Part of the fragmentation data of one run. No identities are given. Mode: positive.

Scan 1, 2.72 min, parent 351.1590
dominant (>25%)	236.0581 / 281.1051 / 282.1230 / 302.1030 / 322.1431 / 323.1611 / 332.1561 / 333.1801 / 334.2071
intermediate (5-25%)	234.0580 / 254.0621 / 276.0621 / 280.2021 / 304.0451 / 305.0170 / 306.0731 / 308.2701 / 324.0490

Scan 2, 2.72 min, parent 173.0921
dominant (>25%)	116.1061 / 127.1001 / 155.0931
intermediate (5-25%)	70.0581 / 115.0001 / 155.9960
minor (<5%)	97.0240 / 128.0700

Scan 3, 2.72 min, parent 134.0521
dominant (>25%)	106.0810
intermediate (5-25%)	90.0841 / 104.9910 / 106.9350 / 124.0030

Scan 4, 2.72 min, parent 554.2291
dominant (>25%)	488.1750 / 518.1421 / 519.1860 / 536.2361 / 537.2341
intermediate (5-25%)	343.1510 / 354.2841 / 385.1780 / 410.0041 / 440.1091 / 462.0721 / 489.2821 / 490.2341 / 491.2740 / 493.1991 / 506.1801 / 526.2040 / 527.1330

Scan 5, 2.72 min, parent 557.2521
dominant (>25%)	521.1440 / 522.2241 / 538.2521 / 539.2751 / 540.2870 / 547.5530
intermediate (5-25%)	342.1720 / 370.0670 / 414.1130 / 429.3791 / 448.1951 / 491.1880 / 492.0441 / 511.0731 / 513.2040 / 520.1460 / 527.1910 / 548.4200

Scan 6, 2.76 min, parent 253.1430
dominant (>25%)	138.0351 / 182.2081 / 210.2000 / 211.1501 / 225.1621 / 236.0761
intermediate (5-25%)	183.1900 / 194.1340 / 212.1450 / 226.1461 / 237.0871
minor (<5%)	96.0251 / 112.0610 / 139.0580 / 140.1671 / 155.1381 / 165.0611 / 193.2291

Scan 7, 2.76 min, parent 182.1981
dominant (>25%)	70.0301 / 98.0911 / 138.1151 / 165.1651 / 166.1031
intermediate (5-25%)	70.9041 / 109.1230 / 110.0991 / 141.1050
minor (<5%)	68.9611 / 85.0961 / 100.0660 / 113.1091 / 121.9470 / 123.9800 / 127.0630 / 139.1760 / 166.8480

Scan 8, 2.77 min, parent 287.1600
dominant (>25%)	244.1761 / 245.1320 / 259.1930
intermediate (5-25%)	138.1001 / 216.2221 / 217.1961 / 228.1131 / 246.0491 / 260.1241 / 270.1351
minor (<5%)	96.0221 / 112.1221 / 155.1441 / 196.0690 / 199.1561 / 227.1031 / 242.2261 / 271.0701

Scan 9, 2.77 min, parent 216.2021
dominant (>25%)	97.1041 / 98.0640 / 120.0441 / 172.1461 / 199.1521 / 200.1171
intermediate (5-25%)	109.1260 / 173.1271
minor (<5%)	90.9890 / 121.1111 / 130.0970 / 132.0550 / 155.0440 / 170.0611 / 171.1061 / 175.1030 / 182.0831 / 200.8281

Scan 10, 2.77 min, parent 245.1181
dominant (>25%)	216.1921 / 217.1591
intermediate (5-25%)	199.1511 / 200.1681 / 218.1261
minor (<5%)	97.1110 / 98.0891 / 120.1431 / 130.0470 / 147.1240 / 168.9590 / 171.9971 / 173.1231 / 175.0690 / 201.1191 / 203.0120 / 227.1781 / 228.1520

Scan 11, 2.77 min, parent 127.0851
dominant (>25%)	82.0711 / 99.1211
intermediate (5-25%)	70.0681 / 98.1231
minor (<5%)	100.0751 / 109.1401

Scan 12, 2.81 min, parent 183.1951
dominant (>25%)	98.0991 / 138.1551 / 165.1641 / 166.1380
intermediate (5-25%)	70.0170 / 71.0801 / 86.1181 / 97.1261 / 99.0360 / 110.0800 / 139.0801 / 141.1131 / 155.1291 / 167.0941
minor (<5%)	96.0791 / 113.1001 / 121.0640 / 127.1261

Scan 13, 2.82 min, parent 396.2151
dominant (>25%)	297.1461 / 368.2041
intermediate (5-25%)	226.0441 / 254.1291 / 325.1610 / 369.2131 / 378.1391
minor (<5%)	169.1050 / 197.1270 / 228.1010 / 250.1791 / 254.9570 / 269.2560 / 298.1311 / 309.1230 / 351.1790 / 367.1501 / 379.1381

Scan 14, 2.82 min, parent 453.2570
dominant (>25%)	425.2531 / 434.2581 / 435.2010 / 436.1960
intermediate (5-25%)	311.2391 / 339.1831 / 354.1300 / 378.2201 / 382.2061 / 384.1421 / 404.3021 / 405.0991 / 408.2310 / 409.3151 / 422.2461 / 426.1161 / 428.4980 / 443.8730

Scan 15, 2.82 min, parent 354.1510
dominant (>25%)	226.0891 / 243.1270 / 326.1671 / 336.1701
intermediate (5-25%)	169.0830 / 186.1610 / 282.9891 / 309.1441 / 327.0650 / 337.1861
minor (<5%)	141.1420 / 186.8101 / 197.9520 / 235.9410 / 258.1030 / 269.1920 / 308.1170 / 320.2891

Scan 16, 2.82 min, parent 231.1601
dominant (>25%)	128.0851 / 213.1071
intermediate (5-25%)	86.0311 / 118.1031 / 157.0491
minor (<5%)	110.1311 / 129.0560 / 175.0631 / 213.7920

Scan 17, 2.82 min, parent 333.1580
dominant (>25%)	267.1261 / 315.1351
intermediate (5-25%)	189.1011 / 297.1341 / 314.1201 / 316.0811
minor (<5%)	190.0791 / 268.0601 / 286.1111 / 287.1520 / 288.1901 / 289.1190 / 298.1241 / 303.0840 / 304.1701 / 305.1610 / 306.1530

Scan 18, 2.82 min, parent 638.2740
dominant (>25%)	620.2441
intermediate (5-25%)	396.1911 / 397.1521 / 453.1801 / 454.1971 / 466.2141 / 492.2771 / 507.1830 / 510.2261 / 525.1981 / 567.1990 / 592.2570 / 593.2991 / 602.2321 / 610.2520 / 619.2101 / 621.2550
minor (<5%)	563.2480

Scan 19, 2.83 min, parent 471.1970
dominant (>25%)	454.1620
intermediate (5-25%)	317.1371 / 325.1171 / 436.1500 / 453.2641 / 455.1100
minor (<5%)	155.1031 / 268.0630 / 300.1071 / 318.0960 / 351.1930 / 379.1230 / 391.1430 / 408.2241 / 426.2271 / 437.1151 / 455.9510

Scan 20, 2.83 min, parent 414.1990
dominant (>25%)	317.1171 / 397.1970
intermediate (5-25%)	244.1481 / 300.1091 / 301.1081 / 318.1251 / 339.2150 / 398.1121
minor (<5%)	141.9971 / 147.0661 / 171.0571 / 187.0941 / 211.1431 / 268.1071 / 311.1501 / 327.1721 / 369.1511 / 396.1121

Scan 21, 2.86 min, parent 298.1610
dominant (>25%)	130.0901 / 132.0981 / 167.0611 / 169.1031
intermediate (5-25%)	131.0531 / 139.1441 / 170.0641 / 226.1601 / 249.1311 / 253.1781 / 256.1461 / 267.1271 / 270.2131 / 280.0750 / 281.0540
minor (<5%)	168.1461 / 269.2111 / 279.1371

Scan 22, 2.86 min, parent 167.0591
dominant (>25%)	122.0531 / 125.0450 / 139.1271
intermediate (5-25%)	82.0630 / 111.1370 / 139.9751 / 149.0940
minor (<5%)	94.0150 / 110.1490 / 120.0830 / 161.8300

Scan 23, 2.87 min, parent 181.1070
dominant (>25%)	125.1011 / 153.1331 / 163.1291
intermediate (5-25%)	121.1001 / 133.1381 / 135.0500 / 137.1181 / 164.0591
minor (<5%)	69.9841 / 97.0391 / 109.0931 / 134.0891 / 136.0770 / 138.1031 / 145.1251 / 151.0641 / 154.0680 / 162.2091

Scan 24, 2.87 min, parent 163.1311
dominant (>25%)	121.0561 / 133.0691 / 135.1231 / 145.0721
intermediate (5-25%)	109.1440 / 134.1681 / 136.1020
minor (<5%)	107.0901 / 122.0261 / 146.1271

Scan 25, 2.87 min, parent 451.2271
dominant (>25%)	309.1201 / 354.1440 / 423.1891 / 433.2440
intermediate (5-25%)	226.0730 / 283.0720 / 336.2251 / 355.0110 / 364.0341 / 380.1690 / 381.1511 / 394.1830 / 405.2681 / 406.2010 / 407.0481 / 422.2670 / 424.1471 / 434.1430

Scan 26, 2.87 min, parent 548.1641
dominant (>25%)	433.3141 / 479.1931 / 482.1950 / 511.2780 / 512.2861 / 519.1620 / 529.2670 / 530.2430 / 531.0780
intermediate (5-25%)	380.0291 / 404.2901 / 432.1251 / 434.1660 / 451.2010 / 481.0691 / 521.2111 / 523.8661 / 539.5030

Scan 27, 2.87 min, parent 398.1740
dominant (>25%)	283.1501
intermediate (5-25%)	226.1311 / 228.0681 / 255.1010 / 284.0601 / 380.0840 / 381.2631
minor (<5%)	155.0500 / 180.0610 / 212.1521 / 225.1460 / 238.2190 / 268.1711 / 295.1240 / 341.1640 / 353.0410 / 362.2630 / 369.2401

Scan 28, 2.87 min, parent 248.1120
dominant (>25%)	97.0561 / 105.0941 / 200.1111 / 204.1131 / 230.1561
intermediate (5-25%)	106.0591 / 132.1361 / 143.0871 / 156.1180 / 160.1281 / 176.1281 / 188.1031 / 201.0701 / 202.0361 / 218.1251 / 219.1421 / 220.1151 / 231.1021

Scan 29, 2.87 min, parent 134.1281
dominant (>25%)	105.1111 / 117.1211
intermediate (5-25%)	118.0201
minor (<5%)	106.1271 / 119.0930

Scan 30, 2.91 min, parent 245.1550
dominant (>25%)	217.1550
intermediate (5-25%)	120.1301 / 200.0891 / 216.2321 / 218.0510
minor (<5%)	97.1141 / 98.0911 / 172.0631 / 173.0950 / 175.0540 / 201.1121 / 203.0690 / 218.7801

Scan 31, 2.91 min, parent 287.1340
dominant (>25%)	244.1261 / 245.0960 / 259.1671
intermediate (5-25%)	138.0780 / 216.2031 / 217.1601 / 228.0411 / 246.0481 / 260.1581 / 270.1471
minor (<5%)	138.9801 / 155.1551 / 218.2391 / 227.0610 / 229.0751 / 242.2551 / 269.0581 / 271.1011

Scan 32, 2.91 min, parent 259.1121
dominant (>25%)	203.0910 / 231.1821
intermediate (5-25%)	84.0961 / 111.9681 / 120.1130 / 130.1100 / 140.1391 / 175.0831 / 186.0730 / 196.9800 / 204.0211 / 213.1181 / 214.1160 / 216.2261 / 242.0971
minor (<5%)	157.0471 / 186.9580 / 217.2220

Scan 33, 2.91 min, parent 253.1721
dominant (>25%)	138.0861 / 182.1760 / 210.1791 / 211.2091 / 225.1881 / 236.1481
intermediate (5-25%)	112.1041 / 183.1651 / 193.9950 / 224.1541 / 226.1281 / 237.1951
minor (<5%)	140.1860 / 165.0121 / 193.1510 / 208.1271 / 212.1921 / 235.2091

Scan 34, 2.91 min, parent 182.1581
dominant (>25%)	70.0480 / 97.0711 / 98.0530 / 138.0641 / 165.1251 / 166.0641
intermediate (5-25%)	87.0021 / 109.0060 / 155.0600
minor (<5%)	68.9871 / 72.0170 / 96.0351 / 98.9831 / 127.1460 / 135.9320 / 152.1760 / 153.0970 / 164.1320

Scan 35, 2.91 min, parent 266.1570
dominant (>25%)	105.0761 / 134.1200 / 248.1350
intermediate (5-25%)	122.1501 / 146.1271 / 164.1191 / 188.1001 / 249.1051
minor (<5%)	97.0180 / 106.0881 / 117.1471 / 127.0051 / 132.1171 / 135.0421 / 176.1641 / 200.1000 / 206.1651 / 230.0670

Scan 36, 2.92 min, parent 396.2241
dominant (>25%)	211.1931 / 306.2180 / 322.1481 / 323.1771 / 336.2381 / 360.2090 / 369.1721 / 378.1591 / 379.1930
intermediate (5-25%)	186.0590 / 253.0711 / 305.1720 / 331.1580 / 335.1490 / 348.0921 / 361.1641 / 368.1371 / 377.1641

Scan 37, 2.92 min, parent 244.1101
dominant (>25%)	155.0021 / 169.0211
intermediate (5-25%)	127.0701 / 141.0691 / 147.1650 / 169.9670 / 226.0881
minor (<5%)	70.0890 / 156.0580 / 171.1411 / 187.1060 / 197.9270 / 227.1690

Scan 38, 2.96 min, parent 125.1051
dominant (>25%)	70.0771
intermediate (5-25%)	80.0460 / 97.0141
minor (<5%)	70.9201 / 82.0321 / 97.9701 / 107.9781

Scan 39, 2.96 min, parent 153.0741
dominant (>25%)	84.0111 / 125.0081
intermediate (5-25%)	70.0211 / 82.0001
minor (<5%)	135.0490

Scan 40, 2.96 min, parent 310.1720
dominant (>25%)	166.0901 / 264.1171 / 292.1220
intermediate (5-25%)	120.1391 / 178.0931 / 282.1371 / 293.0870
minor (<5%)	244.1521 / 265.1000 / 283.0430

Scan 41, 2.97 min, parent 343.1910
dominant (>25%)	155.0371 / 189.1401
intermediate (5-25%)	127.0921 / 268.1721
minor (<5%)	156.0110 / 171.0960 / 269.2521 / 286.1741 / 325.1221 / 326.1260

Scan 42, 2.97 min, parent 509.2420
dominant (>25%)	424.1591 / 424.9850
intermediate (5-25%)	286.1051 / 395.1031 / 396.1870 / 460.0880 / 463.9211 / 465.1461 / 481.2650 / 490.2401 / 491.2591 / 492.1920
minor (<5%)	268.2551 / 364.0270 / 365.1550 / 466.1790 / 472.2071 / 485.4151

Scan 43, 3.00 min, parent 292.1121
dominant (>25%)	244.1140 / 246.0661
intermediate (5-25%)	97.0350 / 120.0801 / 143.1131 / 198.1311 / 216.1691 / 228.0921 / 246.8491 / 274.0751
minor (<5%)	112.0501 / 156.0910 / 176.1091 / 202.1241 / 226.0821 / 227.1491 / 245.1391 / 264.1891

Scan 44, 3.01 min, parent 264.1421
dominant (>25%)	120.0771 / 132.1661 / 144.1021 / 156.0661 / 168.0081 / 186.0340 / 228.1541 / 246.1241
intermediate (5-25%)	105.1080 / 130.0381 / 134.1411 / 145.0141 / 162.0841 / 174.0601 / 198.0901 / 204.1031 / 210.1801 / 247.0781

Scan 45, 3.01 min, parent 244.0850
dominant (>25%)	198.0901
intermediate (5-25%)	171.0721 / 199.0381
minor (<5%)	120.0651 / 130.0260 / 143.1100 / 172.0541 / 209.1881 / 226.1141 / 227.0451

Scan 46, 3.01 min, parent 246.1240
dominant (>25%)	156.1041 / 199.1051 / 216.0901 / 228.0701
intermediate (5-25%)	97.0660 / 112.1161 / 130.1391 / 158.0931 / 168.0221 / 169.0331 / 172.0941 / 184.1580 / 186.0400 / 198.0691 / 200.0001 / 210.1000 / 216.9410 / 229.0900

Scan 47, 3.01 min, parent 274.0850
dominant (>25%)	216.1241 / 256.0780
intermediate (5-25%)	217.0761 / 256.9810
minor (<5%)	186.1491 / 187.1101 / 187.9721 / 203.9761 / 213.1331 / 214.1421 / 227.1540 / 228.0881 / 228.9530 / 232.1091 / 233.0441 / 246.0120 / 247.0831 / 255.1071

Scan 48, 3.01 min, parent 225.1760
dominant (>25%)	169.0891 / 197.1630
intermediate (5-25%)	84.0691 / 85.0511 / 112.1171 / 113.0571 / 141.0991 / 196.1681 / 198.1641 / 208.0781
minor (<5%)	100.0531 / 136.1061 / 152.1281 / 170.0470 / 178.0811 / 180.1461 / 190.0950 / 207.1161

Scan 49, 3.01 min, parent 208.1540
dominant (>25%)	108.9841 / 124.0611 / 164.0901
intermediate (5-25%)	81.0500 / 100.0870 / 110.0550 / 112.0111 / 152.0621 / 162.0811 / 180.0251 / 190.1041
minor (<5%)	81.9661 / 84.0080 / 126.0890 / 140.1450 / 149.0361 / 166.0640 / 189.0471

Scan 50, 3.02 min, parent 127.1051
dominant (>25%)	82.1041 / 99.1051
intermediate (5-25%)	69.9461 / 98.0991
minor (<5%)	99.9800 / 110.0610

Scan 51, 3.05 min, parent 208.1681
dominant (>25%)	100.0671 / 109.0461 / 110.1011 / 124.0821 / 164.0381
intermediate (5-25%)	81.0291 / 112.1461 / 126.1011 / 140.0561 / 152.0751 / 162.0860 / 165.0970 / 180.1461 / 190.1351
minor (<5%)	84.0301 / 125.1081 / 181.1350 / 191.0721

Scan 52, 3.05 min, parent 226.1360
dominant (>25%)	100.0731 / 112.0901 / 136.0941 / 196.0491 / 197.1471 / 208.1141
intermediate (5-25%)	97.0480 / 113.0631 / 141.1511 / 162.0911 / 169.0821 / 178.0930 / 190.0821 / 198.2081 / 199.1201 / 209.0981
minor (<5%)	125.1191 / 179.0131

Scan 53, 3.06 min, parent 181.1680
dominant (>25%)	125.1121 / 153.1001
intermediate (5-25%)	70.0681
minor (<5%)	84.0431 / 97.0640 / 150.9470

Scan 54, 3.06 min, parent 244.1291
dominant (>25%)	169.1131
intermediate (5-25%)	141.0931 / 155.0550
minor (<5%)	69.9731 / 127.0551 / 142.0721 / 146.9891 / 170.0501 / 227.0651

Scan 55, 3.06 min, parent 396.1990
dominant (>25%)	211.1761 / 306.1891 / 322.1711 / 331.1060 / 336.1790 / 360.2121 / 367.1680 / 368.1711 / 369.1831 / 377.2310 / 378.1551 / 379.1870
intermediate (5-25%)	307.1971 / 323.1660 / 324.1051 / 348.1360 / 366.2081 / 379.8621

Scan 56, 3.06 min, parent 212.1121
dominant (>25%)	166.0101 / 184.1041 / 194.0461
intermediate (5-25%)	85.9880 / 129.1030 / 140.9350 / 152.0840 / 166.9760 / 168.0141 / 168.9671 / 185.1771 / 195.0440
minor (<5%)	105.0710 / 109.8870 / 136.0650 / 164.0590 / 164.9340 / 171.1250

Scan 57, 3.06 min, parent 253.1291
dominant (>25%)	182.2191 / 210.1621 / 211.1261 / 225.1131 / 236.1371
intermediate (5-25%)	138.1020 / 139.0441 / 183.1280 / 193.0311 / 194.1241 / 197.1001 / 208.1001 / 212.1361 / 224.0760 / 226.1461 / 235.1121 / 237.0691
minor (<5%)	154.9540

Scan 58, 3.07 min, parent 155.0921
dominant (>25%)	58.0030 / 70.0220 / 98.0700 / 110.0961 / 127.0370 / 137.9610
intermediate (5-25%)	86.0281 / 95.9520 / 97.0400 / 108.1480 / 113.0651 / 127.8991 / 137.0240
minor (<5%)	150.1160

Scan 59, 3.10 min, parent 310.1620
dominant (>25%)	292.0821
intermediate (5-25%)	120.0761 / 166.0841 / 178.1041 / 264.1240 / 282.1331 / 293.0591
minor (<5%)	132.1461 / 167.0441 / 244.1311 / 265.0491 / 283.1371

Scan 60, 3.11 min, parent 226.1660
dominant (>25%)	155.0161
intermediate (5-25%)	72.1000 / 127.0740 / 153.9850 / 182.1250
minor (<5%)	141.1100 / 157.0010 / 179.1870 / 179.9940 / 181.1500 / 198.1460 / 208.2010 / 209.1620 / 221.0810

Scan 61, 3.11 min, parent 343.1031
dominant (>25%)	127.0771 / 155.0581 / 189.1300
intermediate (5-25%)	268.1311
minor (<5%)	126.0511 / 286.0751 / 325.0791 / 326.1241

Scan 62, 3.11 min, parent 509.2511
dominant (>25%)	424.1050 / 491.1440
intermediate (5-25%)	286.1851 / 394.0691 / 425.0451 / 481.1311 / 490.0961 / 492.2290 / 500.1880
minor (<5%)	189.2181 / 307.2010 / 368.0200 / 396.0381 / 435.2570 / 466.1540 / 473.1880 / 480.4261 / 482.3161

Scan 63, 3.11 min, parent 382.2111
dominant (>25%)	354.1631 / 355.1140 / 364.1371
intermediate (5-25%)	226.1211 / 283.1400 / 337.1601 / 365.1211
minor (<5%)	155.0651 / 172.0210 / 198.1640 / 212.2611 / 284.0481 / 285.2071 / 309.0890 / 325.1391 / 336.2141 / 338.2801 / 355.8441

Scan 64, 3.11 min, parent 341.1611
dominant (>25%)	169.0721 / 173.0821 / 226.1241
intermediate (5-25%)	116.0971 / 141.0921 / 244.0851 / 254.1791 / 323.1530
minor (<5%)	127.1200 / 169.9731 / 173.9691 / 226.9821 / 324.2191

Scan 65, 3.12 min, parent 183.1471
dominant (>25%)	69.9960 / 138.0901 / 155.0970
intermediate (5-25%)	71.0141 / 72.0951 / 86.0521 / 98.1121 / 127.1191 / 139.1761 / 156.0351 / 165.0770 / 166.1190
minor (<5%)	84.0531 / 114.0620 / 129.1500 / 136.1360 / 167.1961 / 169.0090

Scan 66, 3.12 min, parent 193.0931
dominant (>25%)	69.9031 / 164.1581 / 165.1401 / 175.0791
intermediate (5-25%)	147.0520 / 148.0261 / 150.0281 / 150.9621 / 152.0471 / 163.0550 / 166.0810 / 174.0421
minor (<5%)	98.0790 / 122.1280 / 123.1470 / 135.0240 / 146.0050 / 148.9941

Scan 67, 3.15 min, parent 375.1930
dominant (>25%)	309.1741 / 357.2161
intermediate (5-25%)	231.1761 / 339.1951 / 356.2761 / 358.1411
minor (<5%)	261.1230 / 310.1460

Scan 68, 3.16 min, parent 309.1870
dominant (>25%)	164.0811 / 196.1081 / 263.2120
intermediate (5-25%)	150.1121 / 210.1821 / 264.1721
minor (<5%)	95.9760 / 107.9680 / 117.0541 / 151.0461 / 165.0510 / 197.0171 / 211.1271 / 241.1651 / 253.1361 / 291.1540

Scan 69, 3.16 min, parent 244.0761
dominant (>25%)	198.0650
intermediate (5-25%)	171.0491 / 199.0771
minor (<5%)	120.1211 / 130.1050 / 143.0441 / 172.1411 / 199.8281 / 226.0571 / 227.0240

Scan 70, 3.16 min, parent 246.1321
dominant (>25%)	156.0691 / 199.0891 / 216.1361 / 228.1891
intermediate (5-25%)	97.0561 / 112.1211 / 130.1270 / 158.0781 / 168.1371 / 172.0271 / 184.0820 / 186.1021 / 198.0990 / 200.0781 / 202.0530 / 210.1161 / 217.1610 / 229.0960

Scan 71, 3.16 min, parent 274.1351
dominant (>25%)	216.1251 / 256.0980 / 257.0750
intermediate (5-25%)	188.2331 / 202.1341 / 204.0141 / 214.0631 / 215.0611 / 217.0671 / 217.9791 / 228.0801 / 229.0911 / 232.1041 / 244.1721 / 245.0600 / 246.1271 / 247.1241
minor (<5%)	227.0381

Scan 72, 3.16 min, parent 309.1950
dominant (>25%)	150.0801 / 164.1110 / 196.0961 / 263.1471
intermediate (5-25%)	210.1181 / 264.0651
minor (<5%)	96.0931 / 117.0251 / 123.1080 / 135.0950 / 151.0470 / 165.0741 / 197.0041 / 211.1140 / 241.0851 / 253.1621 / 291.1581

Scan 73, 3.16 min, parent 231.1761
dominant (>25%)	72.0801 / 86.0721 / 185.2031
intermediate (5-25%)	132.1180 / 213.2251 / 214.1151
minor (<5%)	117.9900 / 174.0010 / 203.0420 / 204.0060 / 215.0450

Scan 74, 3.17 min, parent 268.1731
dominant (>25%)	86.0921 / 240.1740
intermediate (5-25%)	154.9821
minor (<5%)	127.0441 / 197.0531 / 222.1850 / 241.2341 / 251.1501

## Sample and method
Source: Trichophyton erinacei
Acquired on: Orbitrap Fusion
Study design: Culture broth extracts of the dermatophyte Trichophyton erinacei type strain were profiled by LC-MS and molecular networking to detect beta-lactam antibiotics. A pure penicillin G standard was run for comparison.
Material: culture broth extract
Strain: IMI 101051
Medium: Sabouraud dextrose broth
Extract: HP-20 resin, acetone eluate
Dataset: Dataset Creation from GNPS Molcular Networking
